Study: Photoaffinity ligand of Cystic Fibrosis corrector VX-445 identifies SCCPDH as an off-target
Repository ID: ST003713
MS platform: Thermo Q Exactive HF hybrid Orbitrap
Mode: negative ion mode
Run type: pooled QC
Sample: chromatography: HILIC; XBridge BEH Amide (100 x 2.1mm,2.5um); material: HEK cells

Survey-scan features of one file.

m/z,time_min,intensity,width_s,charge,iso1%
447.187,1.27,3.3e4,11,-,-
535.239,1.27,3.2e4,7,-,-
525.039,1.27,3.2e4,10,-,-
243.196,1.27,2.8e4,3,-,-
209.154,1.27,2.8e4,4,-,-
505.230,1.27,2.7e4,9,-,-
447.224,1.28,1.1e5,6,1,18
437.061,1.28,9.5e4,4,-,-
521.261,1.28,9.1e4,6,-,-
509.224,1.28,8.1e4,6,-,-
213.149,1.28,7.0e4,6,-,-
493.230,1.28,6.8e4,11,-,-
106.041,1.28,6.2e4,6,-,-
491.214,1.28,5.7e4,8,-,-
239.092,1.28,5.0e4,8,-,-
509.260,1.28,4.9e4,6,-,-
347.012,1.28,4.8e4,6,-,-
168.030,1.28,4.5e4,3,-,-
477.198,1.28,4.2e4,5,-,-
505.266,1.28,4.0e4,7,-,-
257.176,1.28,3.8e4,5,-,-
183.011,1.28,3.3e4,4,-,-
461.239,1.28,3.1e4,9,-,-
343.213,1.28,2.9e4,4,-,-
387.166,1.28,2.8e4,7,-,-
270.171,1.28,2.7e4,4,-,-
593.282,1.28,2.7e4,4,-,-
403.197,1.29,7.5e4,10,-,-
435.224,1.29,6.2e4,6,-,-
431.229,1.29,5.3e4,7,-,-
449.203,1.29,5.1e4,7,-,-
199.134,1.29,4.9e4,5,-,-
315.181,1.29,4.8e4,5,-,-
403.161,1.29,4.6e4,7,-,-
185.118,1.29,4.4e4,4,-,-
595.298,1.29,4.1e4,7,-,-
405.177,1.29,3.9e4,11,-,-
323.170,1.29,3.9e4,8,-,-
431.193,1.29,3.8e4,10,-,-
475.219,1.29,3.7e4,9,-,-
271.192,1.29,3.4e4,6,-,-
493.265,1.29,3.4e4,5,-,-
193.087,1.29,3.0e4,4,-,-
380.999,1.29,3.0e4,22,-,-
298.996,1.29,3.0e4,71,-,-
525.255,1.29,3.0e4,6,-,-
255.160,1.29,2.8e4,5,-,-
243.160,1.30,1.3e5,4,-,-
183.004,1.30,1.2e5,4,-,-
99.045,1.30,1.1e5,10,-,-
211.097,1.30,9.5e4,7,-,-
215.165,1.30,6.9e4,4,-,-
375.166,1.30,6.8e4,11,-,-
477.234,1.30,6.1e4,10,-,-
113.060,1.30,5.8e4,10,-,-
151.039,1.30,5.6e4,5,-,-
421.172,1.30,3.8e4,9,-,-
315.136,1.30,3.8e4,4,-,-
359.171,1.30,3.6e4,14,-,-
417.177,1.30,3.5e4,6,-,-
171.831,1.30,3.3e4,10,-,-
461.203,1.30,3.1e4,7,-,-
337.011,1.30,2.9e4,12,-,-
507.245,1.30,2.9e4,11,-,-
469.012,1.30,2.8e4,21,-,-
419.229,1.30,2.7e4,5,-,-
100.933,1.31,1.2e5,53,-,-
377.004,1.31,1.1e5,8,-,-
215.092,1.31,9.9e4,5,-,-
301.005,1.31,9.1e4,7,-,-
93.009,1.31,7.5e4,5,-,-
361.151,1.31,7.1e4,7,-,-
167.836,1.31,6.5e4,10,-,-
227.129,1.31,6.2e4,11,-,-
377.145,1.31,5.2e4,7,-,-
270.208,1.31,5.1e4,4,-,-
211.046,1.31,4.7e4,10,-,-
433.208,1.31,4.2e4,10,-,-
301.166,1.31,3.5e4,8,-,-
437.203,1.31,3.3e4,10,-,-
283.155,1.31,3.1e4,4,-,-
288.044,1.31,3.0e4,2,-,-
121.029,1.32,1.9e5,4,-,-
287.045,1.32,1.9e5,4,-,-
219.030,1.32,1.2e5,4,-,-
423.009,1.32,1.0e5,10,1,23
431.032,1.32,1.0e5,10,1,32
229.144,1.32,8.4e4,7,-,-
347.135,1.32,7.4e4,5,-,-
335.135,1.32,6.5e4,4,-,-
379.002,1.32,6.0e4,6,-,-
283.111,1.32,5.9e4,4,-,-
349.150,1.32,5.1e4,5,-,-
242.038,1.32,4.9e4,4,-,-
309.153,1.32,4.7e4,4,-,-
144.045,1.32,4.0e4,4,-,-
245.139,1.32,3.3e4,5,-,-
167.107,1.32,3.2e4,4,-,-
321.119,1.32,3.0e4,5,-,-
285.171,1.32,2.9e4,4,-,-
95.050,1.32,2.8e4,5,-,-
301.023,1.33,1.9e5,4,-,-
187.006,1.33,1.0e5,4,-,-
215.129,1.33,1.0e5,5,-,-
363.043,1.33,1.0e5,5,-,-
358.994,1.33,9.2e4,11,-,-
317.037,1.33,8.0e4,4,-,-
315.145,1.33,5.3e4,8,-,-
135.044,1.33,5.1e4,4,-,-
401.005,1.33,5.1e4,64,-,-
213.113,1.33,4.8e4,7,-,-
243.036,1.33,3.9e4,3,-,-
201.149,1.33,3.8e4,4,-,-
169.086,1.33,3.5e4,12,-,-
285.134,1.33,3.4e4,10,-,-
363.008,1.33,3.3e4,11,-,-
373.150,1.33,3.2e4,6,-,-
152.001,1.33,3.0e4,2,-,-
111.044,1.33,2.8e4,12,-,-
313.011,1.33,2.8e4,9,-,-
510.988,1.33,2.8e4,4,-,-
291.145,1.33,2.7e4,2,-,-
303.108,1.33,2.7e4,9,-,-
171.102,1.34,2.0e5,7,-,-
345.032,1.34,1.7e5,4,1,26
199.097,1.34,1.2e5,7,-,-
353.014,1.34,1.1e5,4,1,21
213.015,1.34,8.8e4,5,-,-
187.133,1.34,6.8e4,6,-,-
97.066,1.34,6.1e4,10,-,-
380.033,1.34,5.6e4,4,-,-
127.039,1.34,5.1e4,8,-,-
155.107,1.34,5.0e4,5,-,-
333.119,1.34,4.9e4,5,-,-
157.086,1.34,4.7e4,14,-,-
257.103,1.34,4.7e4,13,-,-
319.140,1.34,4.1e4,7,-,-
479.016,1.34,3.5e4,18,-,-
403.002,1.34,3.3e4,75,-,-
287.013,1.34,3.1e4,11,-,-
225.113,1.34,3.1e4,7,-,-
387.009,1.34,2.9e4,24,-,-
456.031,1.34,2.9e4,2,-,-
265.011,1.34,2.7e4,10,-,-
419.193,1.35,1.5e5,10,1,21
241.108,1.35,1.5e5,5,-,-
407.192,1.35,1.1e5,6,1,19
375.025,1.35,9.3e4,12,1,28
155.071,1.35,7.7e4,8,-,-
257.139,1.35,6.8e4,7,-,-
387.026,1.35,5.2e4,54,-,-
507.008,1.35,4.5e4,6,-,-
393.177,1.35,4.1e4,6,-,-
421.209,1.35,4.1e4,8,-,-
379.160,1.35,3.9e4,9,-,-
144.923,1.35,3.8e4,64,-,-
307.158,1.35,3.3e4,2,-,-
419.015,1.35,3.2e4,16,-,-
435.027,1.35,3.0e4,13,-,-
142.992,1.35,2.9e4,23,-,-
137.060,1.35,2.9e4,8,-,-
395.192,1.35,2.7e4,2,-,-
457.031,1.35,2.7e4,13,-,-
201.113,1.36,1.7e5,5,-,-
345.156,1.36,1.6e5,5,1,16
317.124,1.36,1.2e5,5,1,20
289.129,1.36,1.2e5,5,-,-
333.156,1.36,1.1e5,5,1,25
273.135,1.36,8.7e4,11,-,-
227.092,1.36,7.7e4,6,-,-
505.011,1.36,7.5e4,6,-,-
391.198,1.36,7.2e4,8,1,24
226.994,1.36,6.3e4,22,-,-
305.124,1.36,5.4e4,5,-,-
363.166,1.36,4.6e4,8,-,-
146.987,1.36,4.3e4,21,-,-
567.267,1.36,4.1e4,5,-,-
162.982,1.36,4.0e4,21,-,-
453.019,1.36,3.9e4,20,-,-
579.028,1.36,3.8e4,8,-,-
418.997,1.36,3.5e4,25,-,-
379.197,1.36,3.4e4,7,-,-
369.035,1.36,3.3e4,21,-,-
240.990,1.36,3.0e4,11,-,-
344.999,1.36,2.9e4,22,-,-
301.129,1.36,2.9e4,9,-,-
305.161,1.36,2.7e4,7,-,-
304.987,1.36,2.7e4,22,-,-
583.026,1.36,2.7e4,9,-,-
317.161,1.37,1.1e5,6,-,-
87.009,1.37,8.6e4,12,-,-
271.119,1.37,5.6e4,10,-,-
465.234,1.37,5.2e4,8,-,-
368.999,1.37,5.1e4,64,-,-
481.229,1.37,4.9e4,8,-,-
347.171,1.37,4.2e4,9,-,-
289.011,1.37,4.1e4,21,-,-
128.996,1.37,3.3e4,20,-,-
449.239,1.37,3.1e4,8,-,-
154.992,1.37,3.1e4,52,-,-
